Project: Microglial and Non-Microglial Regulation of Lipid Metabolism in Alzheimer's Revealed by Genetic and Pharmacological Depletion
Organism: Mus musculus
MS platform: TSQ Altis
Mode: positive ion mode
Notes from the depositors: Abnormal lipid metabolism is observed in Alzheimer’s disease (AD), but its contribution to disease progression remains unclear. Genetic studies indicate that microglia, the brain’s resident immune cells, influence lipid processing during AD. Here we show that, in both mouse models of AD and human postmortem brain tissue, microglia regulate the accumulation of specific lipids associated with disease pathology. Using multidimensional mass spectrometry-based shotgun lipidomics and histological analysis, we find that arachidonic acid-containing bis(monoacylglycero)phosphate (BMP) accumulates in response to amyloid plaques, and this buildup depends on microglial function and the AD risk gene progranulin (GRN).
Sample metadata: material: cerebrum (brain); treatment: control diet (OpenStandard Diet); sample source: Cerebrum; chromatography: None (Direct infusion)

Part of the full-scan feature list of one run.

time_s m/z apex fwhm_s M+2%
27 557.5 9.3e4 11 -
27 542.9 8.6e4 7 -
27 561.6 8.5e4 11 -
27 941.2 7.9e4 6 -
27 610.9 7.3e4 19 -
27 931.2 7.3e4 8 -
27 943.5 7.2e4 9 -
27 520.8 6.7e4 5 -
28 753.2 1.7e5 9 -
28 887.0 1.5e5 3 -
28 831.0 1.5e5 17 -
28 707.6 1.4e5 17 -
28 881.4 1.0e5 8 -
28 858.1 1.0e5 16 -
28 539.1 9.8e4 8 -
28 614.1 9.8e4 17 -
28 532.0 8.6e4 10 -
28 641.7 8.1e4 14 -
28 873.3 7.9e4 11 -
28 599.8 5.9e4 8 -
28 574.2 5.8e4 8 -
29 724.8 1.9e5 9 -
29 573.7 9.3e4 9 -
29 604.0 9.1e4 10 -
29 980.2 8.9e4 11 -
29 990.5 8.6e4 17 -
29 584.4 8.6e4 10 -
29 602.3 8.0e4 11 -
29 533.7 7.3e4 11 -
29 506.6 7.1e4 9 -
29 551.4 6.3e4 21 -
29 924.6 6.1e4 12 -
30 772.8 1.5e5 9 -
30 671.6 1.0e5 20 -
30 704.0 9.6e4 5 -
30 912.1 8.8e4 12 -
30 893.7 8.7e4 18 -
30 929.7 8.3e4 9 -
30 511.3 8.1e4 5 -
30 957.4 7.7e4 14 -
30 619.2 7.5e4 17 -
30 615.8 7.4e4 23 -
30 678.8 6.6e4 10 -
30 581.2 6.4e4 16 -
30 685.1 6.4e4 18 -
30 970.9 6.1e4 15 -
30 664.7 5.9e4 6 -
30 523.9 5.2e4 15 -
30 987.8 4.3e4 8 -
31 547.1 9.8e4 9 -
31 916.0 9.1e4 10 -
31 634.9 8.1e4 19 -
31 521.9 8.1e4 8 -
31 652.2 6.6e4 9 -
31 650.5 6.6e4 19 -
31 970.2 6.5e4 7 -
31 984.6 6.1e4 19 -
31 658.1 6.0e4 9 -
32 706.5 1.1e5 13 -
32 609.3 9.8e4 9 -
32 716.3 9.0e4 13 -
32 708.1 8.4e4 9 -
32 526.9 8.2e4 21 -
32 552.2 7.2e4 14 -
32 510.8 6.0e4 21 -
32 507.8 5.8e4 15 -
33 675.7 1.7e5 9 -
33 700.8 1.5e5 11 -
33 628.4 8.7e4 8 -
33 598.4 8.7e4 7 -
33 911.3 8.5e4 11 -
33 544.1 8.1e4 11 -
33 586.9 7.3e4 17 -
33 934.1 6.7e4 6 -
33 582.4 6.6e4 15 -
33 579.7 6.0e4 9 -
34 748.8 2.0e5 18 -
34 838.3 1.4e5 7 -
34 640.0 9.3e4 17 -
34 719.1 9.0e4 13 -
34 938.1 8.4e4 8 -
34 651.4 8.4e4 12 -
34 885.3 7.3e4 5 -
34 900.2 7.1e4 29 -
34 565.4 6.4e4 11 -
34 596.5 6.2e4 15 -
34 566.9 6.1e4 8 -
34 555.1 4.8e4 17 -
35 879.1 9.1e4 10 -
35 888.8 9.0e4 14 -
35 745.1 8.8e4 8 -
35 861.8 8.2e4 6 -
35 946.3 7.8e4 19 -
35 963.7 6.5e4 12 -
35 644.5 6.4e4 7 -
35 589.8 6.3e4 12 -
35 625.5 6.0e4 12 -
35 999.0 5.8e4 17 -
35 979.3 5.3e4 24 -
35 875.9 5.3e4 10 -
35 948.8 5.1e4 13 -
35 512.2 4.9e4 19 -
35 955.5 4.9e4 20 -
36 723.3 1.5e5 13 -
36 804.1 1.5e5 6 -
36 728.8 8.5e4 8 -
36 535.3 7.8e4 20 -
36 615.5 7.7e4 11 -
36 713.9 7.5e4 22 -
36 658.9 7.4e4 6 -
36 910.9 6.7e4 8 -
36 561.0 6.4e4 7 -
36 919.3 6.3e4 14 -
36 972.8 6.1e4 9 -
36 525.8 5.9e4 14 -
36 585.0 5.1e4 11 -
36 504.1 4.7e4 6 -
37 640.9 8.4e4 21 -
37 915.4 8.3e4 15 -
37 898.0 8.2e4 12 -
37 665.1 8.1e4 14 -
37 960.5 7.0e4 8 -
37 958.2 7.0e4 20 -
37 501.4 6.7e4 15 -
37 974.3 6.6e4 7 -
37 512.9 5.0e4 11 -
38 845.2 9.5e4 15 -
38 664.8 8.1e4 16 -
38 908.9 7.3e4 7 -
38 655.8 6.6e4 8 -
38 633.8 6.5e4 16 -
38 628.6 6.4e4 6 -
38 662.4 6.3e4 21 -
38 926.0 6.2e4 8 -
38 917.4 6.0e4 16 -
38 944.3 5.2e4 13 -
38 568.2 4.6e4 19 -
38 983.3 4.0e4 12 -
39 805.7 1.4e5 6 -
39 913.5 1.3e5 12 -
39 657.5 9.3e4 10 -
39 620.2 7.4e4 18 -
39 703.4 7.4e4 9 -
39 690.1 7.0e4 10 -
39 601.0 6.5e4 13 -
39 637.6 6.0e4 12 -
39 882.3 5.6e4 10 -
39 609.9 5.4e4 8 -
40 773.2 1.2e5 7 -
40 855.1 9.7e4 7 -
40 667.5 8.4e4 13 -
40 585.5 7.0e4 9 -
40 508.9 6.9e4 7 -
40 548.9 6.9e4 19 -
40 576.0 6.8e4 26 -
40 607.2 6.7e4 9 -
40 582.0 6.6e4 12 -
40 606.4 6.3e4 5 -
40 622.2 6.3e4 11 -
40 967.4 6.0e4 7 -
40 964.6 5.9e4 16 -
40 689.6 5.8e4 8 -
40 556.3 4.9e4 14 -
41 820.1 1.4e5 9 -
41 736.1 1.1e5 11 -
41 895.6 6.5e4 13 -
41 654.3 6.3e4 18 -
41 630.2 6.0e4 12 -
41 974.5 5.7e4 8 -
41 506.4 5.3e4 6 -
41 982.3 5.2e4 12 -
41 514.8 4.2e4 8 -
41 521.8 4.1e4 18 -
42 785.1 9.7e4 4 -
42 574.9 6.8e4 12 -
42 853.4 6.5e4 16 -
42 941.6 6.4e4 12 -
42 594.4 5.5e4 9 -
42 973.7 4.9e4 18 -
42 660.3 4.8e4 8 -
42 524.5 4.7e4 10 -
42 883.1 4.6e4 9 -
42 605.9 4.4e4 16 -
42 566.4 4.3e4 18 -
42 988.6 4.3e4 8 -
43 803.8 1.3e5 12 -
43 778.2 1.1e5 13 -
43 710.0 9.7e4 15 -
43 707.0 8.1e4 12 -
43 528.1 8.1e4 12 -
43 747.8 7.7e4 4 -
43 958.7 6.2e4 12 -
44 901.0 5.2e4 16 -
44 509.8 5.2e4 17 -
44 952.0 4.4e4 12 -
44 517.9 3.3e4 12 -
44 514.6 3.1e4 16 -
45 749.7 9.0e4 19 -
45 828.7 8.3e4 8 -
45 593.4 8.1e4 15 -
